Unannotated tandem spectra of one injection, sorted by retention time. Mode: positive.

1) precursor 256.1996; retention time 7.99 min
m=98.0672 i=0.24
m=115.0964 i=0.09
m=127.0984 i=0.09
m=152.0919 i=0.09
m=152.1144 i=0.13
m=169.1476 i=0.47
m=170.1474 i=0.16
m=197.1445 i=1.00
m=198.1449 i=0.18
m=256.2005 i=0.27

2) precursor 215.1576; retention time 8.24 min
m=125.0827 i=1.00
m=126.0843 i=0.23
m=130.0926 i=0.33
m=133.0853 i=0.25
m=137.1269 i=0.15
m=147.1262 i=0.18
m=158.0868 i=0.21
m=173.1198 i=0.23
m=174.1178 i=0.17
m=187.1349 i=0.15

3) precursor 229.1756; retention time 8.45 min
m=98.0642 i=0.09
m=111.1043 i=0.08
m=114.0982 i=0.08
m=132.1101 i=0.07
m=158.1241 i=0.07
m=165.1557 i=0.08
m=175.1375 i=0.11
m=182.1118 i=0.08
m=183.1637 i=0.12
m=229.1772 i=1.00

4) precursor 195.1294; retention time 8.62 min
m=98.0078 i=0.06
m=98.0697 i=1.00
m=107.0565 i=0.08
m=107.0759 i=0.06
m=108.0504 i=0.05
m=112.0278 i=0.05
m=135.0582 i=0.15
m=141.0760 i=0.20
m=151.1365 i=0.06
m=195.1292 i=0.49

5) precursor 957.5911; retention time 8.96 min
m=226.1392 i=0.17
m=314.2007 i=1.00
m=315.2026 i=0.16
m=434.2452 i=0.22
m=436.3004 i=0.11
m=524.3571 i=0.08
m=531.3066 i=0.14
m=616.4003 i=0.10
m=644.4007 i=0.21
m=645.3994 i=0.07

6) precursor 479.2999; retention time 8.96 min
m=115.0970 i=0.32
m=181.1128 i=0.54
m=198.1422 i=0.28
m=209.1080 i=0.50
m=217.1373 i=0.71
m=226.1379 i=0.77
m=314.1992 i=1.00
m=323.2020 i=0.24
m=434.2478 i=0.27
m=436.2968 i=0.32

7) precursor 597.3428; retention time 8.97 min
m=136.0894 i=0.12
m=181.1112 i=0.12
m=183.1665 i=0.18
m=209.1080 i=0.15
m=229.1741 i=1.00
m=230.1812 i=0.15
m=241.1065 i=0.13
m=258.1323 i=0.11
m=369.1727 i=0.18
m=594.3494 i=0.10

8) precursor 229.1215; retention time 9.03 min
m=125.0841 i=0.38
m=126.0649 i=0.04
m=130.0633 i=0.07
m=141.1193 i=0.04
m=153.1182 i=0.03
m=158.1083 i=0.04
m=181.1130 i=1.00
m=182.1182 i=0.10
m=209.1564 i=0.05
m=214.0785 i=0.09

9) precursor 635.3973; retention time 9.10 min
m=195.1304 i=0.07
m=217.1380 i=0.39
m=218.1420 i=0.07
m=296.1858 i=0.11
m=297.1702 i=0.09
m=314.1990 i=1.00
m=315.2034 i=0.21
m=348.1011 i=0.10
m=391.2682 i=0.08
m=419.2687 i=0.07

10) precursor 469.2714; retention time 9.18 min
m=102.0630 i=0.22
m=132.1134 i=0.20
m=164.0520 i=0.16
m=177.0476 i=0.28
m=181.1121 i=0.93
m=197.1463 i=1.00
m=209.1111 i=0.63
m=231.0621 i=0.35
m=243.1527 i=0.34
m=338.1645 i=0.21

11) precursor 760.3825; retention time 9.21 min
m=203.1203 i=1.00
m=213.1048 i=0.61
m=229.1729 i=0.17
m=284.1473 i=0.45
m=419.2253 i=0.11
m=486.2628 i=0.15
m=487.2256 i=0.33
m=518.3027 i=0.80
m=519.3084 i=0.20
m=558.2645 i=0.11

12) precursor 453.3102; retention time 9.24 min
m=120.0902 i=0.05
m=132.1137 i=0.15
m=136.0878 i=0.03
m=154.0904 i=0.04
m=183.1644 i=0.06
m=197.1444 i=0.18
m=211.1628 i=1.00
m=212.1655 i=0.13
m=243.1550 i=0.12
m=245.1511 i=0.10

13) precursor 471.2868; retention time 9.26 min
m=120.0897 i=0.22
m=130.0599 i=0.27
m=148.0705 i=0.79
m=162.0366 i=0.23
m=164.0518 i=0.34
m=177.0508 i=0.27
m=197.1451 i=1.00
m=211.1247 i=0.30
m=231.0627 i=0.22
m=247.1489 i=0.41

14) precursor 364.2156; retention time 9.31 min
m=120.0903 i=0.41
m=126.0681 i=0.13
m=136.0817 i=0.13
m=140.0782 i=0.13
m=154.0945 i=0.15
m=166.1038 i=0.38
m=171.0949 i=0.15
m=251.1195 i=0.68
m=265.1397 i=0.46
m=364.2195 i=1.00

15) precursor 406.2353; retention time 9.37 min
m=120.0939 i=0.08
m=132.1154 i=0.11
m=136.0875 i=1.00
m=137.0909 i=0.12
m=153.0772 i=0.07
m=188.0806 i=0.06
m=202.1002 i=0.06
m=231.0963 i=0.08
m=247.1309 i=0.41
m=248.1288 i=0.07

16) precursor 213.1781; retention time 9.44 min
m=98.1095 i=0.10
m=100.0829 i=0.14
m=113.0411 i=0.12
m=114.0991 i=0.24
m=131.0954 i=0.09
m=140.1545 i=1.00
m=141.1609 i=0.22
m=166.1501 i=0.08
m=185.1819 i=0.27
m=213.1810 i=0.16

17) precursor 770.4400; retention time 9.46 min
m=199.1234 i=0.17
m=217.1542 i=0.27
m=227.1219 i=0.70
m=229.1324 i=0.23
m=245.1323 i=0.32
m=280.1557 i=0.33
m=344.2112 i=1.00
m=345.2146 i=0.34
m=471.2643 i=0.19
m=588.3500 i=0.22

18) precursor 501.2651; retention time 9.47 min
m=102.0630 i=0.52
m=120.0900 i=0.18
m=130.0614 i=0.25
m=148.0742 i=0.25
m=173.1422 i=0.20
m=197.1466 i=1.00
m=201.1443 i=0.19
m=241.1016 i=0.58
m=259.1160 i=0.40
m=299.1248 i=0.24

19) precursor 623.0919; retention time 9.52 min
m=331.9839 i=0.13
m=394.0060 i=0.27
m=414.0154 i=0.14
m=416.0103 i=0.13
m=456.0299 i=0.21
m=476.0394 i=0.23
m=478.0323 i=0.33
m=540.0547 i=1.00
m=558.0685 i=0.30
m=623.0889 i=0.96

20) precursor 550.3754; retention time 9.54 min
m=183.1650 i=0.49
m=211.1634 i=0.28
m=229.1730 i=1.00
m=230.1782 i=0.18
m=239.1601 i=0.17
m=277.0941 i=0.47
m=295.1910 i=0.18
m=322.2048 i=0.48
m=326.2354 i=0.90
m=327.2407 i=0.15

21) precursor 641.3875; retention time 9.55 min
m=120.0901 i=0.28
m=183.1650 i=1.00
m=184.1671 i=0.13
m=211.1659 i=0.23
m=229.1758 i=0.23
m=286.2032 i=0.49
m=330.2464 i=0.22
m=433.2813 i=0.15
m=453.2547 i=0.14
m=538.3464 i=0.16

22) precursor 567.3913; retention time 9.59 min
m=182.0935 i=0.08
m=183.1314 i=0.10
m=195.1340 i=0.07
m=196.1188 i=0.05
m=225.1415 i=0.07
m=263.1649 i=0.89
m=295.1902 i=0.51
m=296.1936 i=0.09
m=360.2258 i=1.00
m=361.2264 i=0.08

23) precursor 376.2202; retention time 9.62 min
m=120.0917 i=1.00
m=121.0933 i=0.17
m=131.0578 i=0.13
m=135.0941 i=0.37
m=166.0956 i=0.19
m=183.1275 i=0.96
m=184.1317 i=0.26
m=201.1381 i=0.11
m=209.1392 i=0.27
m=210.1414 i=0.16

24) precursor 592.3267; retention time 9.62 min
m=177.1175 i=0.09
m=188.0884 i=0.09
m=231.1342 i=0.07
m=251.1181 i=0.07
m=265.2118 i=0.16
m=348.1837 i=0.07
m=382.2086 i=0.08
m=445.2437 i=0.63
m=446.2476 i=0.20
m=592.3329 i=1.00

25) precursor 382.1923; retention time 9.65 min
m=193.0770 i=0.16
m=194.0582 i=0.43
m=211.1241 i=0.14
m=212.0733 i=0.30
m=269.1293 i=0.13
m=277.1482 i=0.14
m=293.1335 i=0.18
m=311.1496 i=1.00
m=312.1522 i=0.23
m=382.1933 i=0.83

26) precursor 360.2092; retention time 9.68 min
m=130.0612 i=1.00
m=138.1027 i=0.16
m=151.0776 i=0.05
m=170.0702 i=0.07
m=172.0732 i=0.27
m=183.1289 i=0.11
m=197.1485 i=0.07
m=211.1335 i=0.08
m=243.1519 i=0.18
m=317.1535 i=0.06

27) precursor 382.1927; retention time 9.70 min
m=193.0532 i=0.11
m=194.0602 i=0.41
m=211.1268 i=0.33
m=212.0707 i=0.25
m=267.1429 i=0.11
m=293.1427 i=0.21
m=294.1701 i=0.11
m=311.1494 i=0.71
m=312.1581 i=0.18
m=382.1897 i=1.00

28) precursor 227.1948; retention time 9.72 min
m=108.0555 i=0.15
m=112.0901 i=0.03
m=120.0906 i=0.10
m=125.0801 i=0.12
m=154.1733 i=0.06
m=158.0411 i=0.26
m=159.0401 i=0.05
m=183.0766 i=0.04
m=186.0723 i=0.08
m=212.0554 i=1.00

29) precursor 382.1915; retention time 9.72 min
m=194.0587 i=0.49
m=211.1239 i=0.58
m=212.0733 i=0.29
m=212.1236 i=0.11
m=265.1422 i=0.14
m=283.1151 i=0.30
m=311.1478 i=0.91
m=312.1453 i=0.24
m=340.1751 i=0.11
m=382.1943 i=1.00

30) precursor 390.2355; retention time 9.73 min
m=120.0916 i=1.00
m=121.0931 i=0.12
m=132.1130 i=0.12
m=140.0826 i=0.09
m=183.0690 i=0.05
m=186.1084 i=0.27
m=230.1173 i=0.09
m=231.1330 i=0.63
m=232.1347 i=0.10
m=259.1294 i=0.05

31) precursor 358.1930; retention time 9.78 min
m=118.0924 i=0.08
m=129.0733 i=0.09
m=130.0580 i=0.18
m=134.0563 i=0.29
m=152.1218 i=0.12
m=170.0734 i=0.22
m=197.1458 i=1.00
m=198.1492 i=0.24
m=214.1033 i=0.08
m=225.1420 i=0.16

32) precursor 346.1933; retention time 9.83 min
m=100.0305 i=0.05
m=110.1144 i=0.05
m=130.0611 i=1.00
m=136.0726 i=0.17
m=141.1144 i=0.09
m=168.1130 i=0.07
m=169.1108 i=0.06
m=172.0741 i=0.07
m=225.1481 i=0.06
m=243.1555 i=0.10

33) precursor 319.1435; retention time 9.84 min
m=130.0604 i=1.00
m=131.0637 i=0.15
m=151.0530 i=0.09
m=168.0827 i=0.44
m=196.0770 i=0.15
m=209.1672 i=0.12
m=214.0895 i=0.19
m=259.1223 i=0.10
m=260.1805 i=0.08
m=294.7068 i=0.09

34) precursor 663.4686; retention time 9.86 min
m=136.0718 i=0.33
m=183.1657 i=0.25
m=225.1463 i=0.13
m=229.1732 i=1.00
m=230.1787 i=0.14
m=239.1583 i=0.14
m=330.0914 i=0.23
m=368.1715 i=0.20
m=398.1981 i=0.21
m=622.0801 i=0.16

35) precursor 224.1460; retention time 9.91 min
m=109.0755 i=0.22
m=130.0740 i=0.24
m=145.0941 i=0.25
m=147.1013 i=0.27
m=153.1200 i=0.21
m=178.1052 i=0.38
m=191.0145 i=0.46
m=192.0226 i=0.52
m=207.0432 i=0.21
m=209.0323 i=1.00

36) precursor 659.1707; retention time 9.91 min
m=98.9900 i=0.03
m=136.0731 i=0.26
m=137.0753 i=0.04
m=140.0913 i=0.03
m=329.1777 i=0.19
m=330.0875 i=1.00
m=330.1802 i=0.05
m=331.0906 i=0.09
m=368.1692 i=0.08
m=657.4441 i=0.03

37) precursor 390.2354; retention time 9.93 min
m=115.0885 i=0.08
m=120.0903 i=1.00
m=129.0792 i=0.10
m=130.0590 i=0.32
m=131.0643 i=0.07
m=149.0707 i=0.06
m=166.0994 i=0.25
m=197.1474 i=0.34
m=231.1329 i=0.05
m=242.1162 i=0.05

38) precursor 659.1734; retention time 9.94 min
m=136.0748 i=0.29
m=231.0970 i=0.04
m=266.1962 i=0.09
m=330.0885 i=1.00
m=331.0921 i=0.11
m=341.1318 i=0.07
m=412.2136 i=0.13
m=413.2184 i=0.11
m=414.1648 i=0.08
m=414.2199 i=0.05

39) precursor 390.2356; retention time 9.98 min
m=120.0911 i=1.00
m=120.1376 i=0.08
m=130.0605 i=0.30
m=136.0709 i=0.08
m=145.1511 i=0.07
m=166.0991 i=0.34
m=172.0743 i=0.08
m=197.1460 i=0.25
m=243.1506 i=0.07
m=258.1310 i=0.08

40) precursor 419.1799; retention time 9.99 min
m=129.1098 i=0.14
m=130.0746 i=0.06
m=130.0961 i=0.21
m=137.0346 i=1.00
m=138.0377 i=0.13
m=147.1246 i=0.31
m=220.1155 i=0.52
m=221.1102 i=0.07
m=283.1529 i=0.79
m=284.1554 i=0.08

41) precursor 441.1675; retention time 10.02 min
m=120.0926 i=0.13
m=129.0735 i=0.09
m=130.0695 i=0.10
m=146.0762 i=0.09
m=159.0191 i=0.14
m=169.1121 i=0.47
m=305.1392 i=1.00
m=306.1347 i=0.12
m=326.2113 i=0.10
m=441.1633 i=0.10

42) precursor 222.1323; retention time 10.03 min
m=120.0906 i=1.00
m=149.0739 i=0.28
m=163.1377 i=0.30
m=191.0208 i=0.98
m=192.0223 i=0.26
m=198.9702 i=0.32
m=207.0479 i=0.54
m=208.0509 i=0.47
m=209.0258 i=0.32
m=210.0309 i=0.47

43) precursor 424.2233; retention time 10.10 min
m=120.0904 i=1.00
m=121.0958 i=0.19
m=136.0876 i=0.07
m=168.1025 i=0.06
m=181.1098 i=0.07
m=186.1070 i=0.20
m=195.1203 i=0.07
m=231.1340 i=0.36
m=232.1407 i=0.07
m=324.1655 i=0.06

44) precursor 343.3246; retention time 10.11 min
m=113.0449 i=0.05
m=113.1170 i=0.06
m=135.0628 i=0.05
m=150.0843 i=0.06
m=165.0766 i=0.05
m=211.1250 i=0.11
m=240.2517 i=1.00
m=240.2889 i=0.05
m=241.2581 i=0.15
m=301.1589 i=0.05

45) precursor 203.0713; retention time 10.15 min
m=109.0216 i=0.09
m=112.1242 i=0.04
m=161.0547 i=0.04
m=171.0381 i=0.05
m=184.0543 i=0.07
m=185.0570 i=0.63
m=186.0641 i=1.00
m=187.0690 i=0.11
m=188.0601 i=0.07
m=203.0700 i=0.11

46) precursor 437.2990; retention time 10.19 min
m=245.1122 i=0.04
m=332.2509 i=0.04
m=349.2781 i=0.53
m=350.2758 i=0.21
m=351.2761 i=0.05
m=390.2162 i=0.04
m=391.2927 i=0.05
m=395.2883 i=0.09
m=396.2885 i=0.04
m=437.2997 i=1.00

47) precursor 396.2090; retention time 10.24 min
m=194.0561 i=0.15
m=212.0729 i=0.32
m=225.1380 i=0.14
m=227.1207 i=0.10
m=238.1293 i=0.10
m=265.1394 i=0.12
m=293.1298 i=0.15
m=311.1480 i=0.13
m=325.1657 i=0.43
m=396.2092 i=1.00

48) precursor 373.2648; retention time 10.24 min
m=105.0818 i=0.10
m=120.0963 i=0.10
m=130.0599 i=1.00
m=131.0666 i=0.12
m=149.0763 i=0.11
m=173.1423 i=0.13
m=185.0965 i=0.17
m=226.1974 i=0.24
m=257.1726 i=0.14
m=371.1978 i=0.10

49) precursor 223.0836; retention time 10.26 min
m=133.0397 i=0.10
m=151.0333 i=0.11
m=164.1222 i=0.13
m=169.0448 i=0.23
m=179.1412 i=0.12
m=191.0196 i=1.00
m=192.0158 i=0.18
m=207.0500 i=0.57
m=208.0502 i=0.22
m=209.0297 i=0.91

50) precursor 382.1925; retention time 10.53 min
m=173.1495 i=0.12
m=193.0742 i=0.11
m=203.0797 i=0.12
m=211.1186 i=0.12
m=226.1988 i=0.22
m=301.1483 i=0.11
m=324.3612 i=0.11
m=336.2572 i=0.12
m=365.3544 i=0.12
m=382.1939 i=1.00

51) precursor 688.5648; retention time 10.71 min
m=121.1119 i=0.23
m=136.0666 i=0.09
m=251.1177 i=0.09
m=276.1776 i=0.10
m=311.2863 i=0.14
m=435.1346 i=0.11
m=547.5173 i=1.00
m=548.5240 i=0.28
m=549.5121 i=0.11
m=550.5337 i=0.14

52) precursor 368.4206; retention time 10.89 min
m=99.0597 i=0.63
m=107.0607 i=0.79
m=116.1212 i=0.58
m=121.1157 i=1.00
m=122.0391 i=0.54
m=130.0858 i=0.96
m=180.1313 i=0.54
m=279.2050 i=0.54
m=323.2087 i=0.62
m=366.2730 i=0.57

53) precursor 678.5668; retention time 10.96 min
m=151.1601 i=0.09
m=209.1404 i=0.09
m=225.2496 i=0.10
m=365.2888 i=0.09
m=535.5410 i=0.10
m=536.5559 i=0.09
m=537.5504 i=1.00
m=538.5552 i=0.30
m=539.5584 i=0.14
m=635.3351 i=0.11

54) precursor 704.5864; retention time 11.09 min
m=135.1303 i=0.10
m=151.1679 i=0.07
m=233.2566 i=0.08
m=280.2991 i=0.08
m=294.3118 i=0.13
m=313.3093 i=0.06
m=561.5540 i=0.61
m=562.5641 i=0.17
m=563.5739 i=1.00
m=564.5783 i=0.47

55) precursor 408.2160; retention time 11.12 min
m=120.0952 i=1.00
m=121.0978 i=0.12
m=130.0670 i=0.44
m=155.0374 i=0.11
m=171.0325 i=0.24
m=201.1147 i=0.12
m=223.0859 i=0.19
m=368.4290 i=0.26
m=369.4373 i=0.15
m=406.3453 i=0.16

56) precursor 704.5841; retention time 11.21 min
m=123.1321 i=0.09
m=239.2716 i=0.09
m=294.3043 i=0.07
m=294.3281 i=0.10
m=325.3057 i=0.09
m=561.5566 i=0.39
m=562.5563 i=0.19
m=563.5731 i=1.00
m=564.5826 i=0.50
m=565.5750 i=0.08

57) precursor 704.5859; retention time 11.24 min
m=95.0974 i=0.12
m=123.1352 i=0.10
m=135.1342 i=0.12
m=149.1584 i=0.08
m=359.0663 i=0.08
m=561.5569 i=0.42
m=562.5579 i=0.31
m=563.5742 i=1.00
m=564.5846 i=0.45
m=565.5829 i=0.14

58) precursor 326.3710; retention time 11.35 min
m=99.0759 i=0.89
m=102.1007 i=0.86
m=109.1122 i=0.58
m=173.1116 i=0.62
m=179.1344 i=0.58
m=214.2436 i=1.00
m=255.1678 i=0.58
m=267.2588 i=0.61
m=285.3268 i=0.59
m=310.3379 i=0.60

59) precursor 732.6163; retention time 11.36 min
m=121.1152 i=0.27
m=239.2681 i=0.20
m=281.1861 i=0.11
m=589.5916 i=1.00
m=590.5936 i=0.37
m=591.6089 i=0.91
m=592.5997 i=0.43
m=593.5933 i=0.11
m=729.7493 i=0.16
m=730.7385 i=0.19

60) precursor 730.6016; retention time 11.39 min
m=109.1091 i=0.11
m=149.1490 i=0.13
m=251.2684 i=0.10
m=325.3219 i=0.09
m=380.1896 i=0.09
m=390.3445 i=0.10
m=589.5942 i=1.00
m=590.5962 i=0.50
m=591.6097 i=0.70
m=592.6062 i=0.29

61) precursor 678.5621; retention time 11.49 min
m=109.1158 i=0.09
m=111.1286 i=0.11
m=123.1273 i=0.07
m=280.3078 i=0.08
m=291.2671 i=0.08
m=299.3034 i=0.10
m=535.5336 i=0.20
m=536.5386 i=0.17
m=537.5522 i=1.00
m=538.5532 i=0.36

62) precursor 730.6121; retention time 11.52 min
m=265.2853 i=0.08
m=294.3114 i=0.12
m=331.1635 i=0.12
m=589.5244 i=0.08
m=589.5916 i=1.00
m=590.5907 i=0.42
m=591.6028 i=0.49
m=592.6129 i=0.18
m=727.6302 i=0.09
m=728.5351 i=0.08

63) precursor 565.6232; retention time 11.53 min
m=281.3241 i=0.17
m=282.3120 i=1.00
m=299.3449 i=0.15
m=307.1525 i=0.12
m=309.3629 i=0.09
m=310.3501 i=0.76
m=311.3621 i=0.11
m=327.3795 i=0.20
m=507.2621 i=0.09
m=521.3127 i=0.08

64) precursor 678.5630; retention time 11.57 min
m=95.0964 i=0.06
m=123.1361 i=0.06
m=139.1660 i=0.07
m=268.3000 i=0.09
m=535.5443 i=0.25
m=536.5428 i=0.10
m=537.5528 i=1.00
m=538.5569 i=0.40
m=539.5685 i=0.08
m=591.3412 i=0.07

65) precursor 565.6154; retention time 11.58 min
m=281.3319 i=0.12
m=282.3146 i=1.00
m=283.3172 i=0.20
m=299.3434 i=0.18
m=300.3461 i=0.19
m=309.3651 i=0.14
m=310.3453 i=0.91
m=311.3530 i=0.18
m=327.3773 i=0.26
m=477.2878 i=0.10

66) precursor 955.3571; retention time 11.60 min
m=103.0871 i=0.11
m=147.1107 i=0.08
m=196.1986 i=0.08
m=225.1079 i=0.07
m=279.2106 i=0.12
m=312.1617 i=0.09
m=554.0722 i=1.00
m=555.0709 i=0.22
m=573.3369 i=0.07
m=598.1139 i=0.07

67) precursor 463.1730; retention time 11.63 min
m=207.0558 i=0.16
m=223.0910 i=0.53
m=225.0680 i=0.92
m=226.0685 i=0.20
m=227.0585 i=0.19
m=281.0869 i=0.15
m=299.0978 i=1.00
m=300.0996 i=0.22
m=301.0905 i=0.14
m=355.1137 i=0.12

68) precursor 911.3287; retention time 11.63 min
m=147.1149 i=0.14
m=164.9300 i=0.09
m=222.8037 i=0.09
m=250.2549 i=0.09
m=358.1784 i=0.08
m=369.2844 i=0.08
m=481.2332 i=0.09
m=554.0682 i=1.00
m=555.0713 i=0.25
m=909.5092 i=0.21

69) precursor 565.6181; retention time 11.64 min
m=282.3141 i=1.00
m=283.3152 i=0.24
m=299.3401 i=0.23
m=309.3691 i=0.13
m=310.3480 i=0.74
m=311.3490 i=0.23
m=327.3756 i=0.14
m=328.3875 i=0.08
m=478.2679 i=0.06
m=562.5948 i=0.06

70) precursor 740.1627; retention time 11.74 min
m=131.0031 i=0.23
m=141.0697 i=0.22
m=191.1873 i=0.29
m=202.1057 i=0.31
m=242.1662 i=1.00
m=379.2184 i=0.24
m=575.5794 i=0.28
m=603.6265 i=0.39
m=737.6107 i=0.22
m=738.5922 i=0.48

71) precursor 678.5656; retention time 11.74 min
m=225.2477 i=0.08
m=268.2937 i=0.12
m=321.2823 i=0.06
m=331.1663 i=0.06
m=379.2712 i=0.06
m=535.5348 i=0.30
m=536.5420 i=0.17
m=537.5509 i=1.00
m=538.5635 i=0.43
m=539.5598 i=0.06

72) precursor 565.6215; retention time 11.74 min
m=281.3294 i=0.14
m=282.3138 i=0.95
m=283.3133 i=0.24
m=299.3426 i=0.21
m=300.3475 i=0.08
m=309.3646 i=0.09
m=310.3466 i=1.00
m=311.3507 i=0.20
m=327.3772 i=0.20
m=563.4505 i=0.08

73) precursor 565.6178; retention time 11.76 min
m=281.3369 i=0.30
m=282.3151 i=1.00
m=283.3213 i=0.11
m=299.3504 i=0.25
m=309.3563 i=0.33
m=310.3492 i=0.71
m=311.3544 i=0.10
m=327.3777 i=0.21
m=403.2040 i=0.07
m=562.4748 i=0.12

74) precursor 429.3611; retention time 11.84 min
m=98.1155 i=0.56
m=123.0991 i=0.40
m=247.1186 i=0.36
m=249.1912 i=0.61
m=298.1971 i=0.47
m=319.3375 i=1.00
m=332.0769 i=0.37
m=359.1810 i=0.36
m=369.4574 i=0.38
m=387.2397 i=0.37

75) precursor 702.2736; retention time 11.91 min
m=223.0881 i=0.37
m=225.0686 i=0.34
m=285.0391 i=0.22
m=299.0962 i=0.69
m=355.1104 i=0.71
m=356.1178 i=0.24
m=359.0714 i=0.34
m=561.5535 i=0.92
m=563.5687 i=1.00
m=564.5786 i=0.29

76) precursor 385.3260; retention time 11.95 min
m=112.0956 i=0.99
m=121.0791 i=0.69
m=153.0368 i=0.75
m=181.0684 i=0.69
m=207.1193 i=1.00
m=243.1013 i=0.70
m=278.9638 i=0.70
m=328.3689 i=0.91
m=337.2864 i=0.81
m=352.7170 i=0.80

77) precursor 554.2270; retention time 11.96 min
m=223.0880 i=0.66
m=225.0698 i=0.74
m=281.0865 i=0.20
m=285.0423 i=0.47
m=299.0982 i=1.00
m=300.0965 i=0.27
m=303.0572 i=0.23
m=355.1120 i=0.96
m=356.1115 i=0.38
m=551.6955 i=0.22

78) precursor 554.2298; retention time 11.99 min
m=223.0891 i=0.99
m=225.0696 i=0.66
m=285.0449 i=0.56
m=287.0439 i=0.19
m=299.0974 i=0.81
m=300.1031 i=0.21
m=303.0530 i=0.21
m=355.1114 i=1.00
m=356.1172 i=0.36
m=357.1120 i=0.23

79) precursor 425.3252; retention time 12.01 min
m=167.0840 i=0.83
m=171.0962 i=0.59
m=195.0620 i=0.66
m=195.1272 i=1.00
m=259.1306 i=0.64
m=265.1942 i=0.62
m=276.1368 i=0.74
m=298.1966 i=0.75
m=407.3337 i=0.67
m=423.2088 i=0.79

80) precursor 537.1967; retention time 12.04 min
m=223.0924 i=0.18
m=281.3278 i=0.23
m=282.3113 i=1.00
m=283.3177 i=0.24
m=285.0393 i=0.16
m=299.1006 i=0.37
m=299.3442 i=0.26
m=355.1076 i=0.20
m=356.1115 i=0.20
m=461.3341 i=0.10

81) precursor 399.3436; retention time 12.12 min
m=105.0846 i=0.30
m=133.0019 i=0.33
m=152.8753 i=0.32
m=155.1178 i=0.31
m=190.1568 i=0.41
m=270.2318 i=0.31
m=291.2069 i=0.60
m=336.2678 i=1.00
m=337.2746 i=0.59
m=346.1726 i=0.40

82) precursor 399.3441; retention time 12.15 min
m=95.0912 i=0.41
m=126.1032 i=0.36
m=156.1569 i=0.65
m=178.1424 i=0.58
m=187.1310 i=0.52
m=212.1137 i=0.39
m=288.0620 i=0.56
m=336.2621 i=1.00
m=397.3462 i=0.39
m=397.3753 i=0.61

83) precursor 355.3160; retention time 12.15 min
m=127.0878 i=0.75
m=133.1177 i=0.99
m=173.0354 i=0.99
m=217.1870 i=1.00
m=218.1837 i=0.74
m=219.0645 i=0.76
m=273.0996 i=0.74
m=312.2342 i=0.74
m=353.1777 i=0.75
m=353.2548 i=1.00

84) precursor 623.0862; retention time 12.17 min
m=352.0042 i=0.09
m=394.0154 i=0.19
m=414.0239 i=0.18
m=416.0150 i=0.11
m=456.0383 i=0.14
m=476.0471 i=0.23
m=478.0453 i=0.34
m=540.0676 i=1.00
m=541.0654 i=0.14
m=558.0774 i=0.26

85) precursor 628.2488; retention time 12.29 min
m=223.0928 i=0.62
m=225.0682 i=0.29
m=285.0440 i=0.52
m=287.0415 i=0.18
m=299.1004 i=0.82
m=355.1097 i=1.00
m=356.1074 i=0.18
m=359.0703 i=0.43
m=371.1419 i=0.31
m=373.1260 i=0.18

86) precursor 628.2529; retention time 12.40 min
m=223.0934 i=0.32
m=225.0699 i=0.29
m=285.0412 i=0.29
m=299.0997 i=0.59
m=355.1126 i=1.00
m=356.1133 i=0.31
m=357.1103 i=0.20
m=359.0738 i=0.24
m=371.1481 i=0.19
m=429.1332 i=0.15

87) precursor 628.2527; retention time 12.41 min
m=223.0897 i=0.51
m=225.0698 i=0.35
m=285.0429 i=0.43
m=299.0972 i=0.62
m=300.0981 i=0.16
m=355.1108 i=1.00
m=356.1116 i=0.37
m=357.1107 i=0.25
m=359.0692 i=0.35
m=371.1457 i=0.15

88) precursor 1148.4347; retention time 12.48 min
m=299.0984 i=0.35
m=355.1135 i=1.00
m=356.1119 i=0.35
m=357.1156 i=0.21
m=359.0737 i=0.40
m=371.1459 i=0.76
m=372.1487 i=0.24
m=373.1363 i=0.24
m=429.1411 i=0.50
m=445.1723 i=0.28

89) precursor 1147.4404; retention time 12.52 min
m=299.0954 i=0.34
m=355.1129 i=1.00
m=356.1151 i=0.36
m=359.0728 i=0.31
m=371.1468 i=0.79
m=372.1446 i=0.26
m=373.1274 i=0.27
m=429.1386 i=0.46
m=430.1353 i=0.26
m=445.1802 i=0.30

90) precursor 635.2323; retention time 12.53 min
m=172.0575 i=0.14
m=180.0459 i=0.21
m=194.0423 i=0.07
m=198.0604 i=0.42
m=287.1036 i=0.07
m=329.1171 i=1.00
m=330.1205 i=0.08
m=633.2280 i=0.08
m=633.4930 i=0.09
m=633.5309 i=0.13

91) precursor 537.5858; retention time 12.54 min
m=254.2755 i=0.03
m=281.3293 i=0.20
m=282.3127 i=1.00
m=283.3155 i=0.23
m=284.3223 i=0.03
m=295.2147 i=0.02
m=299.3403 i=0.28
m=300.3492 i=0.03
m=304.7928 i=0.02
m=535.3867 i=0.02

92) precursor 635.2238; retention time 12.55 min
m=172.0556 i=0.10
m=180.0445 i=0.16
m=198.0586 i=0.22
m=199.0661 i=0.04
m=287.1127 i=0.04
m=329.1170 i=1.00
m=330.1254 i=0.16
m=331.1017 i=0.04
m=351.1042 i=0.05
m=633.4849 i=0.05

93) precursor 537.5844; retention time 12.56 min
m=253.0709 i=0.02
m=281.3307 i=0.21
m=282.3117 i=1.00
m=283.0670 i=0.03
m=283.3151 i=0.28
m=299.3423 i=0.26
m=300.3396 i=0.03
m=301.0730 i=0.03
m=461.3212 i=0.03
m=462.3192 i=0.03

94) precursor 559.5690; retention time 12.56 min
m=95.0989 i=0.71
m=109.1315 i=0.74
m=166.1165 i=0.91
m=281.3383 i=0.73
m=329.0955 i=0.99
m=401.1343 i=0.69
m=405.2360 i=0.84
m=416.1905 i=0.68
m=523.4725 i=0.68
m=557.4249 i=1.00

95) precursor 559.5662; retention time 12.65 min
m=105.0947 i=0.49
m=137.1141 i=0.52
m=186.0295 i=0.61
m=211.1092 i=0.50
m=241.2184 i=0.56
m=251.2344 i=0.48
m=279.1659 i=0.56
m=329.1182 i=0.76
m=357.1136 i=0.59
m=557.4847 i=1.00

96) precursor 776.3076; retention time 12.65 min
m=223.0900 i=0.43
m=285.0421 i=0.29
m=299.0964 i=0.53
m=355.1116 i=1.00
m=356.1120 i=0.34
m=357.1129 i=0.21
m=359.0705 i=0.49
m=360.0681 i=0.29
m=371.1471 i=0.31
m=429.1396 i=0.31

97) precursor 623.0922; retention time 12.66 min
m=204.9981 i=0.07
m=394.0168 i=0.10
m=414.0225 i=0.14
m=456.0425 i=0.18
m=476.0493 i=0.20
m=478.0456 i=0.56
m=479.0447 i=0.09
m=540.0684 i=1.00
m=541.0745 i=0.11
m=558.0847 i=0.30

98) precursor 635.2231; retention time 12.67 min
m=172.0590 i=0.09
m=180.0449 i=0.16
m=181.0481 i=0.03
m=198.0587 i=0.20
m=199.0646 i=0.02
m=287.1063 i=0.05
m=291.2539 i=0.02
m=329.1152 i=1.00
m=330.1172 i=0.11
m=331.1132 i=0.07

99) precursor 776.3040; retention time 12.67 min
m=223.0875 i=0.26
m=225.0701 i=0.18
m=285.0396 i=0.20
m=299.0959 i=0.56
m=355.1099 i=1.00
m=356.1124 i=0.40
m=357.1018 i=0.16
m=359.0664 i=0.47
m=371.1440 i=0.31
m=429.1397 i=0.22

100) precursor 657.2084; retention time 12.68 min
m=194.0455 i=0.72
m=195.0436 i=0.09
m=201.0509 i=0.04
m=253.1447 i=0.05
m=329.1170 i=0.10
m=330.1204 i=0.04
m=333.0884 i=0.14
m=351.0959 i=1.00
m=352.1087 i=0.11
m=655.2137 i=0.04

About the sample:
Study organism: Colostethus panamansis
Instrument: maXis
Run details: setting: dorsal skin; extract: ethyl acetate; medium: R2A broth
Dataset: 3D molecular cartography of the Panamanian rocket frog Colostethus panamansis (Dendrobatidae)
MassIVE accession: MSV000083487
